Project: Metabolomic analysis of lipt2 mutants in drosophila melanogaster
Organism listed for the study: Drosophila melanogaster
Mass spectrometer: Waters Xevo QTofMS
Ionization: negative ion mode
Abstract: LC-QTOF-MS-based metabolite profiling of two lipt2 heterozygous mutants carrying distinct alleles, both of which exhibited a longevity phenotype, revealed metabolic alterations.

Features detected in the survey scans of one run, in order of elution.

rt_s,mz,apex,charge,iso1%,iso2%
755,144.971,6.1e0,-,-,-
755,61.014,3.0e0,-,-,-
756,116.974,6.1e0,-,-,-
756,120.038,5.1e0,-,-,-
756,87.045,3.0e0,-,-,-
756,59.154,2.0e0,-,-,-
759,91.002,7.1e0,-,-,-
759,105.022,5.1e0,-,-,-
760,101.019,3.0e0,-,-,-
760,135.045,3.0e0,-,-,-
761,393.201,2.0e0,-,-,-
762,228.158,1.2e1,-,-,-
763,78.961,1.1e1,-,-,-
763,158.985,1.0e1,-,-,-
763,157.991,5.1e0,-,-,-
763,144.969,4.1e0,-,-,-
763,99.005,5.1e0,-,-,-
764,129.093,5.1e0,-,-,-
765,198.141,5.3e0,-,-,-
766,89.023,1.0e1,-,-,-
766,143.021,9.8e0,-,-,-
766,223.012,6.1e0,-,-,-
766,72.943,3.0e0,-,-,-
768,121.032,8.1e0,-,-,-
769,101.023,1.2e1,-,-,-
770,182.985,1.0e1,-,-,-
772,255.248,3.0e0,-,-,-
772,59.688,2.0e0,-,-,-
773,142.565,3.0e0,-,-,-
773,116.977,7.1e0,-,-,-
773,87.039,5.1e0,-,-,-
773,61.991,2.0e0,-,-,-
774,182.990,1.4e1,-,-,-
774,194.984,5.1e0,-,-,-
774,262.983,3.5e0,-,-,-
777,73.030,7.1e0,-,-,-
778,91.006,6.1e0,-,-,-
779,341.119,1.4e1,-,-,-
779,114.053,6.1e0,-,-,-
779,61.014,3.0e0,-,-,-
780,202.987,7.1e0,-,-,-
780,154.088,4.1e0,-,-,-
780,89.023,1.2e1,-,-,-
781,125.048,4.4e0,-,-,-
781,99.010,4.1e0,-,-,-
782,60.020,9.1e0,-,-,-
782,102.956,1.1e1,-,-,-
782,101.022,4.1e0,-,-,-
782,111.032,3.0e0,-,-,-
782,129.010,3.0e0,-,-,-
783,310.157,2.0e0,-,-,-
784,91.003,9.5e0,-,-,-
784,157.995,7.1e0,-,-,-
784,128.003,1.2e1,-,-,-
785,223.020,1.3e1,-,-,-
785,143.265,4.1e0,-,-,-
785,99.048,4.1e0,-,-,-
786,155.000,4.1e0,-,-,-
787,105.022,7.1e0,-,-,-
787,202.988,8.1e0,-,-,-
788,83.022,3.0e0,-,-,-
789,68.993,2.0e0,-,-,-
789,184.094,3.0e0,-,-,-
791,184.098,4.1e0,-,-,-
791,224.169,1.3e1,-,-,-
791,129.094,3.0e0,-,-,-
793,179.049,4.5e0,-,-,-
794,154.095,3.0e0,-,-,-
796,102.956,6.1e0,-,-,-
798,130.947,4.9e0,-,-,-
798,120.038,8.1e0,-,-,-
798,113.990,3.0e0,-,-,-
800,104.947,3.0e0,-,-,-
801,113.990,3.0e0,-,-,-
801,313.217,1.1e1,-,-,-
801,125.045,7.2e0,-,-,-
803,117.051,3.4e0,-,-,-
803,158.993,1.0e1,-,-,-
803,70.948,2.0e0,-,-,-
804,141.087,6.1e0,-,-,-
804,276.997,3.0e0,-,-,-
805,143.987,3.5e0,-,-,-
806,60.017,1.3e1,-,-,-
807,89.025,1.5e1,-,-,-
808,158.987,1.3e1,-,-,-
808,116.972,8.1e0,-,-,-
809,359.159,9.1e0,-,-,-
809,87.047,4.1e0,-,-,-
809,111.079,4.1e0,-,-,-
809,461.088,2.0e0,-,-,-
810,61.021,4.1e0,-,-,-
810,288.187,3.0e0,-,-,-
810,775.282,2.0e0,-,-,-
811,223.017,9.4e0,-,-,-
811,70.947,3.0e0,-,-,-
812,89.021,1.3e1,-,-,-
812,100.933,5.1e0,-,-,-
815,217.013,1.5e1,-,-,-
815,83.022,2.0e0,-,-,-
816,113.984,4.1e0,-,-,-
